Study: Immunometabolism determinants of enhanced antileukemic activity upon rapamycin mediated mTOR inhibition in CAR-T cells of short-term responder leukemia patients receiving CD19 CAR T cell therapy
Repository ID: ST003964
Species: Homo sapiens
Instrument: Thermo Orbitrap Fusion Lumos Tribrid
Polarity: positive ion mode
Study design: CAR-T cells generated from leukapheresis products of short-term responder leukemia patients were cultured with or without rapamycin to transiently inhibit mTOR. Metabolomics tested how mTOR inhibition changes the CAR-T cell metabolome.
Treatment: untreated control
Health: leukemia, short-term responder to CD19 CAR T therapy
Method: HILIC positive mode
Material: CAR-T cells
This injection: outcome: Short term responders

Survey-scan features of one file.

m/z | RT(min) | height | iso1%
121.1012 | 1.07 | 1.4e6 | -
237.1851 | 1.07 | 1.4e6 | -
502.4984 | 1.07 | 1.4e6 | -
272.2221 | 1.07 | 1.2e6 | -
114.0914 | 1.07 | 1.2e6 | -
170.1539 | 1.07 | 1.2e6 | -
398.3417 | 1.07 | 1.1e6 | -
771.6448 | 1.07 | 1.1e6 | -
156.1382 | 1.07 | 1.0e6 | -
147.1169 | 1.07 | 9.1e5 | -
303.3049 | 1.07 | 9.0e5 | -
135.1168 | 1.07 | 8.7e5 | -
111.0804 | 1.07 | 8.5e5 | -
93.0699 | 1.07 | 8.4e5 | -
444.3795 | 1.07 | 7.8e5 | -
180.1747 | 1.07 | 6.8e5 | -
376.2595 | 1.07 | 6.5e5 | -
229.1800 | 1.07 | 6.5e5 | -
534.5245 | 1.07 | 6.0e5 | -
408.3086 | 1.07 | 5.6e5 | -
729.3883 | 1.07 | 5.5e5 | -
145.1012 | 1.07 | 5.4e5 | -
142.1227 | 1.07 | 5.4e5 | -
126.0914 | 1.07 | 5.3e5 | -
253.2163 | 1.07 | 5.1e5 | -
79.0542 | 1.07 | 4.8e5 | -
408.3682 | 1.07 | 4.7e5 | -
671.4145 | 1.07 | 4.4e5 | -
84.5850 | 1.07 | 3.8e5 | -
319.2838 | 1.07 | 3.2e5 | -
110.1043 | 1.07 | 3.0e5 | -
151.1117 | 1.07 | 2.3e5 | -
380.3522 | 1.08 | 1.6e6 | -
548.5402 | 1.08 | 1.6e6 | 35
492.4772 | 1.08 | 1.5e6 | 37
128.1070 | 1.08 | 1.5e6 | -
123.1168 | 1.08 | 1.2e6 | -
133.1012 | 1.08 | 1.2e6 | -
149.0961 | 1.08 | 1.2e6 | -
245.1750 | 1.08 | 1.1e6 | -
518.4927 | 1.08 | 1.1e6 | 38
97.0648 | 1.08 | 1.1e6 | -
282.2793 | 1.08 | 1.1e6 | -
199.1932 | 1.08 | 1.1e6 | -
355.3200 | 1.08 | 1.0e6 | -
600.4320 | 1.08 | 9.7e5 | -
382.3680 | 1.08 | 9.2e5 | -
337.2012 | 1.08 | 9.1e5 | -
284.2949 | 1.08 | 8.8e5 | -
536.5033 | 1.08 | 8.5e5 | -
192.1510 | 1.08 | 8.4e5 | -
79.0416 | 1.08 | 6.9e5 | -
394.3527 | 1.08 | 6.8e5 | -
506.4926 | 1.08 | 6.3e5 | -
227.2006 | 1.08 | 5.9e5 | -
184.1697 | 1.08 | 5.8e5 | -
117.0699 | 1.08 | 5.5e5 | -
240.2324 | 1.08 | 5.4e5 | -
350.3263 | 1.08 | 5.4e5 | -
200.1645 | 1.08 | 5.0e5 | -
310.3105 | 1.08 | 5.0e5 | -
412.3901 | 1.08 | 4.0e5 | -
283.1903 | 1.08 | 4.0e5 | -
267.2319 | 1.08 | 3.6e5 | -
236.2009 | 1.08 | 3.4e5 | -
259.1693 | 1.09 | 1.5e6 | -
542.3896 | 1.09 | 1.4e6 | -
80.0495 | 1.09 | 1.4e6 | -
510.4878 | 1.09 | 9.9e5 | -
340.3210 | 1.09 | 8.8e5 | -
696.6498 | 1.09 | 8.5e5 | -
297.2539 | 1.09 | 8.1e5 | -
380.3377 | 1.09 | 7.6e5 | -
337.3106 | 1.09 | 7.3e5 | -
395.3629 | 1.09 | 6.3e5 | -
97.1012 | 1.09 | 6.0e5 | -
158.1540 | 1.09 | 5.7e5 | -
550.6282 | 1.09 | 3.8e5 | -
377.3245 | 1.09 | 3.3e5 | -
256.2636 | 1.10 | 1.2e6 | -
308.2799 | 1.10 | 1.1e6 | -
291.2533 | 1.10 | 9.8e5 | -
307.2998 | 1.10 | 9.7e5 | -
509.2800 | 1.10 | 7.6e5 | -
452.3948 | 1.10 | 6.0e5 | -
309.3155 | 1.10 | 6.0e5 | -
385.1771 | 1.10 | 5.6e5 | -
614.4468 | 1.10 | 5.5e5 | -
417.3327 | 1.10 | 5.4e5 | -
323.2583 | 1.10 | 4.5e5 | -
369.3366 | 1.10 | 4.5e5 | -
125.0961 | 1.10 | 4.0e5 | -
171.1017 | 1.10 | 3.4e5 | -
88.0797 | 1.10 | 2.6e5 | -
195.1744 | 1.10 | 2.5e5 | -
528.2747 | 1.11 | 1.3e6 | -
364.3574 | 1.11 | 1.2e6 | -
285.2790 | 1.11 | 1.1e6 | -
411.3471 | 1.11 | 1.0e6 | -
317.2840 | 1.11 | 9.6e5 | -
438.3785 | 1.11 | 7.9e5 | -
410.3741 | 1.11 | 7.4e5 | -
337.2376 | 1.11 | 6.0e5 | -
159.0804 | 1.11 | 5.8e5 | -
381.3554 | 1.11 | 4.0e5 | -
101.0597 | 1.11 | 3.9e5 | -
268.2637 | 1.11 | 3.7e5 | -
335.2796 | 1.12 | 1.5e6 | -
348.3106 | 1.12 | 1.3e6 | -
274.0840 | 1.12 | 1.3e6 | -
249.2578 | 1.12 | 1.1e6 | -
224.2010 | 1.12 | 1.1e6 | -
422.3114 | 1.12 | 1.0e6 | -
324.2899 | 1.12 | 9.8e5 | -
301.2892 | 1.12 | 9.7e5 | -
326.3053 | 1.12 | 9.7e5 | -
556.4052 | 1.12 | 9.6e5 | -
356.3523 | 1.12 | 8.8e5 | -
506.4046 | 1.12 | 8.5e5 | -
424.3634 | 1.12 | 6.7e5 | -
239.1490 | 1.12 | 4.8e5 | -
137.1325 | 1.12 | 4.6e5 | -
468.3322 | 1.12 | 4.6e5 | -
199.1692 | 1.12 | 3.5e5 | -
241.1796 | 1.12 | 3.5e5 | -
235.9131 | 1.12 | 2.2e5 | -
392.3122 | 1.13 | 1.2e6 | 34
142.1591 | 1.13 | 1.1e6 | -
263.2371 | 1.13 | 9.1e5 | -
523.2218 | 1.13 | 6.7e5 | -
254.2480 | 1.13 | 6.4e5 | -
279.2318 | 1.13 | 5.7e5 | -
298.2744 | 1.13 | 5.1e5 | -
225.1853 | 1.13 | 4.7e5 | -
401.3266 | 1.13 | 4.4e5 | -
197.1537 | 1.13 | 4.3e5 | -
207.1744 | 1.13 | 4.2e5 | -
274.2741 | 1.13 | 4.1e5 | -
196.1697 | 1.13 | 4.0e5 | -
238.2167 | 1.13 | 3.9e5 | -
137.0960 | 1.13 | 3.7e5 | -
161.1325 | 1.13 | 3.7e5 | -
438.3421 | 1.13 | 3.4e5 | -
286.2742 | 1.13 | 3.2e5 | -
547.5196 | 1.14 | 1.1e6 | -
482.4048 | 1.14 | 1.1e6 | -
270.2428 | 1.14 | 7.2e5 | -
496.4204 | 1.14 | 6.9e5 | -
674.5042 | 1.14 | 6.7e5 | -
245.2265 | 1.14 | 5.7e5 | -
500.2439 | 1.14 | 5.4e5 | -
221.1901 | 1.14 | 4.7e5 | -
179.1431 | 1.14 | 4.6e5 | -
247.0939 | 1.14 | 4.1e5 | -
328.3211 | 1.14 | 3.7e5 | -
616.4627 | 1.15 | 1.6e6 | 49
256.2271 | 1.15 | 1.3e6 | -
353.2684 | 1.15 | 1.1e6 | -
468.3894 | 1.15 | 1.1e6 | 28
382.2800 | 1.15 | 1.0e6 | -
258.2064 | 1.15 | 9.9e5 | -
341.2683 | 1.15 | 7.8e5 | -
308.2949 | 1.15 | 7.7e5 | -
379.3052 | 1.15 | 7.1e5 | -
249.1849 | 1.15 | 6.6e5 | -
343.1879 | 1.15 | 6.0e5 | -
280.2271 | 1.15 | 5.0e5 | -
235.2059 | 1.15 | 4.3e5 | -
394.3165 | 1.15 | 4.2e5 | -
721.6445 | 1.15 | 4.1e5 | -
454.4254 | 1.15 | 3.9e5 | -
189.1639 | 1.15 | 3.4e5 | -
263.1279 | 1.15 | 2.5e5 | -
362.2899 | 1.16 | 1.7e6 | -
133.0648 | 1.16 | 1.6e6 | -
349.2738 | 1.16 | 1.1e6 | 30
460.2692 | 1.16 | 1.1e6 | -
382.2956 | 1.16 | 9.2e5 | -
540.4468 | 1.16 | 8.5e5 | -
103.0542 | 1.16 | 7.1e5 | -
595.5041 | 1.16 | 6.2e5 | -
106.0651 | 1.16 | 6.1e5 | -
279.1227 | 1.16 | 5.3e5 | -
179.0352 | 1.16 | 5.2e5 | -
294.2064 | 1.16 | 5.2e5 | -
156.1131 | 1.16 | 4.7e5 | -
115.0542 | 1.16 | 4.7e5 | -
212.1644 | 1.16 | 4.2e5 | -
488.3584 | 1.16 | 4.2e5 | -
132.0808 | 1.16 | 3.9e5 | -
103.8022 | 1.16 | 3.7e5 | -
116.1070 | 1.16 | 2.8e5 | -
310.2010 | 1.16 | 2.6e5 | -
103.0753 | 1.17 | 1.3e6 | -
369.2633 | 1.17 | 1.3e6 | -
526.4310 | 1.17 | 1.3e6 | -
512.4152 | 1.17 | 1.3e6 | -
351.2893 | 1.17 | 1.1e6 | -
570.4573 | 1.17 | 1.1e6 | -
295.2270 | 1.17 | 1.0e6 | -
121.0647 | 1.17 | 9.8e5 | -
406.3083 | 1.17 | 9.6e5 | -
364.2846 | 1.17 | 9.0e5 | -
584.4732 | 1.17 | 7.9e5 | -
313.2374 | 1.17 | 7.1e5 | -
319.2270 | 1.17 | 6.9e5 | -
207.1591 | 1.17 | 6.2e5 | -
572.4002 | 1.17 | 4.3e5 | -
406.2929 | 1.17 | 4.2e5 | -
267.1229 | 1.18 | 1.4e6 | -
556.4418 | 1.18 | 1.4e6 | -
425.3111 | 1.18 | 1.3e6 | -
431.2064 | 1.18 | 9.2e5 | -
400.3060 | 1.18 | 9.2e5 | -
337.2739 | 1.18 | 5.6e5 | -
408.3079 | 1.18 | 3.6e5 | -
347.2585 | 1.18 | 3.0e5 | -
482.3685 | 1.18 | 3.0e5 | -
528.4108 | 1.19 | 1.6e6 | -
367.2690 | 1.19 | 1.6e6 | -
437.3740 | 1.19 | 1.5e6 | -
446.3840 | 1.19 | 9.5e5 | -
361.2738 | 1.20 | 9.6e5 | -
309.2273 | 1.20 | 9.5e5 | -
385.2739 | 1.20 | 8.5e5 | -
251.1855 | 1.20 | 7.8e5 | -
575.5038 | 1.20 | 4.5e5 | -
756.5532 | 1.21 | 1.6e6 | 56
178.2859 | 1.21 | 1.6e6 | -
84.5109 | 1.21 | 1.6e6 | -
798.5979 | 1.21 | 1.5e6 | 50
780.5525 | 1.21 | 1.3e6 | 64
822.6363 | 1.21 | 1.3e6 | -
860.6144 | 1.21 | 8.4e5 | -
742.5740 | 1.21 | 7.8e5 | 71
700.5729 | 1.21 | 6.9e5 | -
90.0666 | 1.21 | 6.7e5 | -
87.4015 | 1.21 | 6.7e5 | -
326.3782 | 1.21 | 6.3e5 | -
824.6126 | 1.21 | 5.7e5 | -
178.2890 | 1.22 | 1.6e6 | -
704.5577 | 1.22 | 1.5e6 | -
774.5423 | 1.22 | 1.4e6 | -
84.6207 | 1.22 | 1.2e6 | -
87.3999 | 1.22 | 1.2e6 | -
740.5225 | 1.22 | 9.9e5 | -
790.5369 | 1.22 | 8.8e5 | -
98.9842 | 1.22 | 8.7e5 | -
864.6456 | 1.22 | 7.0e5 | -
738.5420 | 1.22 | 6.8e5 | -
740.5585 | 1.22 | 6.6e5 | -
87.5115 | 1.22 | 6.6e5 | -
81.3947 | 1.22 | 5.9e5 | -
87.6240 | 1.22 | 5.3e5 | -
522.5978 | 1.22 | 4.8e5 | -
484.2825 | 1.22 | 4.4e5 | -
84.2854 | 1.22 | 4.0e5 | -
605.5506 | 1.23 | 1.4e6 | -
627.5344 | 1.23 | 1.4e6 | 40
730.5746 | 1.23 | 1.3e6 | 51
728.5578 | 1.23 | 1.2e6 | -
742.5374 | 1.23 | 1.0e6 | -
603.5348 | 1.23 | 9.4e5 | -
692.5227 | 1.23 | 7.8e5 | -
583.5087 | 1.23 | 7.0e5 | -
364.2611 | 1.23 | 5.5e5 | -
81.6187 | 1.23 | 4.8e5 | -
704.5222 | 1.23 | 1.7e6 | 54
764.5216 | 1.23 | 1.3e6 | -
664.5279 | 1.23 | 9.8e5 | -
511.3270 | 1.23 | 7.9e5 | -
733.5904 | 1.23 | 6.1e5 | -
818.6393 | 1.24 | 1.1e6 | -
298.3470 | 1.24 | 8.8e5 | -
360.3624 | 1.24 | 7.0e5 | -
678.5069 | 1.25 | 1.2e6 | 39
445.2882 | 1.25 | 5.9e5 | -
95.0603 | 1.25 | 5.6e5 | -
489.3142 | 1.25 | 5.0e5 | -
743.5410 | 1.25 | 4.5e5 | -
555.3533 | 1.25 | 4.0e5 | -
340.3937 | 1.26 | 8.4e5 | -
270.3155 | 1.26 | 4.2e5 | -
119.0855 | 1.26 | 3.4e5 | -
844.6524 | 1.26 | 3.2e5 | -
140.0019 | 1.26 | 2.2e5 | -
304.3000 | 1.27 | 1.1e6 | -
312.3628 | 1.27 | 9.1e5 | 28
284.3313 | 1.27 | 7.5e5 | -
473.2644 | 1.27 | 7.4e5 | -
242.2844 | 1.27 | 6.7e5 | -
412.3212 | 1.27 | 5.6e5 | -
690.5076 | 1.27 | 5.6e5 | -
356.3524 | 1.27 | 5.4e5 | -
92.0369 | 1.27 | 4.0e5 | -
81.0447 | 1.28 | 9.3e5 | -
290.2693 | 1.28 | 6.9e5 | -
372.3470 | 1.28 | 6.3e5 | -
654.3323 | 1.28 | 4.6e5 | -
124.9998 | 1.28 | 4.4e5 | -
811.6685 | 1.29 | 1.7e6 | 46
787.6682 | 1.29 | 1.6e6 | 37
785.6529 | 1.29 | 8.2e5 | 31
799.6685 | 1.29 | 6.3e5 | -
178.2888 | 1.29 | 6.1e5 | -
274.2742 | 1.29 | 6.0e5 | -
400.3786 | 1.29 | 5.0e5 | -
230.2480 | 1.29 | 4.7e5 | -
157.1699 | 1.29 | 4.5e5 | -
416.2158 | 1.29 | 3.9e5 | -
801.6823 | 1.29 | 2.8e5 | -
226.1651 | 1.29 | 2.3e5 | -
258.2791 | 1.29 | 2.2e5 | -
218.2115 | 1.29 | 2.0e5 | -
167.1542 | 1.29 | 1.7e5 | -
181.1699 | 1.29 | 1.7e5 | -
97.0760 | 1.30 | 1.0e6 | -
277.1911 | 1.30 | 5.2e5 | -
729.5907 | 1.30 | 5.2e5 | -
254.2479 | 1.30 | 5.2e5 | -
445.2463 | 1.30 | 4.5e5 | -
695.3580 | 1.30 | 3.5e5 | -
181.0333 | 1.30 | 3.2e5 | -
214.1802 | 1.30 | 2.6e5 | -
104.9923 | 1.30 | 2.3e5 | -
453.3690 | 1.30 | 2.2e5 | -
115.1229 | 1.30 | 1.7e5 | -
78.1747 | 1.31 | 1.3e6 | -
689.5593 | 1.31 | 1.2e6 | -
209.1383 | 1.31 | 9.0e5 | -
717.5906 | 1.31 | 7.9e5 | -
432.2804 | 1.31 | 6.6e5 | -
78.1762 | 1.31 | 6.2e5 | -
759.6369 | 1.31 | 5.7e5 | -
179.0354 | 1.31 | 4.9e5 | -
78.2862 | 1.31 | 4.6e5 | -
200.2373 | 1.31 | 4.2e5 | -
564.3592 | 1.31 | 3.8e5 | -
118.1226 | 1.31 | 3.6e5 | -
239.0792 | 1.31 | 3.0e5 | -
162.0087 | 1.31 | 3.0e5 | -
90.4093 | 1.31 | 2.1e5 | -
402.2701 | 1.31 | 1.6e5 | -
675.5432 | 1.32 | 1.6e6 | 43
316.3211 | 1.32 | 1.6e6 | 21
198.0526 | 1.32 | 7.3e5 | -
214.2530 | 1.32 | 7.0e5 | -
520.3327 | 1.32 | 4.2e5 | -
423.2752 | 1.32 | 3.4e5 | -
721.5066 | 1.32 | 3.0e5 | -
200.9966 | 1.32 | 2.8e5 | -
638.3088 | 1.32 | 2.5e5 | -
78.2877 | 1.32 | 2.3e5 | -
652.4124 | 1.32 | 2.2e5 | -
210.1603 | 1.32 | 2.2e5 | -
197.1283 | 1.32 | 2.0e5 | -
153.1386 | 1.32 | 1.8e5 | -
101.0597 | 1.32 | 1.7e5 | -
139.1230 | 1.33 | 1.5e6 | -
358.3681 | 1.33 | 3.2e5 | -
738.5436 | 1.33 | 1.6e5 | -
242.2116 | 1.33 | 1.6e5 | -
200.2009 | 1.33 | 1.5e5 | -
388.2542 | 1.34 | 6.2e5 | 26
476.3063 | 1.34 | 5.9e5 | -
196.1444 | 1.34 | 3.4e5 | -
690.5653 | 1.34 | 3.1e5 | -
339.1845 | 1.34 | 2.6e5 | -
330.3366 | 1.34 | 2.1e5 | -
187.9570 | 1.34 | 1.6e5 | -
219.1129 | 1.35 | 7.0e5 | -
115.0947 | 1.35 | 5.9e5 | -
415.3421 | 1.35 | 4.7e5 | -
191.1543 | 1.35 | 3.4e5 | -
146.1175 | 1.35 | 2.8e5 | -
402.3577 | 1.35 | 2.4e5 | -
109.0760 | 1.35 | 2.1e5 | -
379.2484 | 1.35 | 2.1e5 | -
94.0651 | 1.35 | 2.0e5 | -
520.5089 | 1.35 | 1.9e5 | -
184.1082 | 1.35 | 1.6e5 | -
182.9983 | 1.35 | 1.6e5 | -
160.0756 | 1.35 | 1.4e5 | -
79.0211 | 1.36 | 7.7e5 | -
138.0913 | 1.36 | 7.1e5 | -
202.0863 | 1.36 | 3.6e5 | -
121.9661 | 1.37 | 1.3e6 | -
190.1439 | 1.37 | 2.6e5 | -
196.0968 | 1.37 | 2.2e5 | -
205.1699 | 1.37 | 1.4e5 | -
147.9836 | 1.38 | 8.3e5 | -
111.0916 | 1.38 | 3.3e5 | -
74.0600 | 1.39 | 5.6e5 | -
172.1332 | 1.39 | 5.4e5 | -
223.0638 | 1.39 | 3.0e5 | -
450.3789 | 1.39 | 2.4e5 | -
289.6851 | 1.39 | 2.0e5 | -
354.3368 | 1.40 | 2.1e5 | -
416.3521 | 1.40 | 1.8e5 | -
468.3895 | 1.40 | 1.8e5 | -
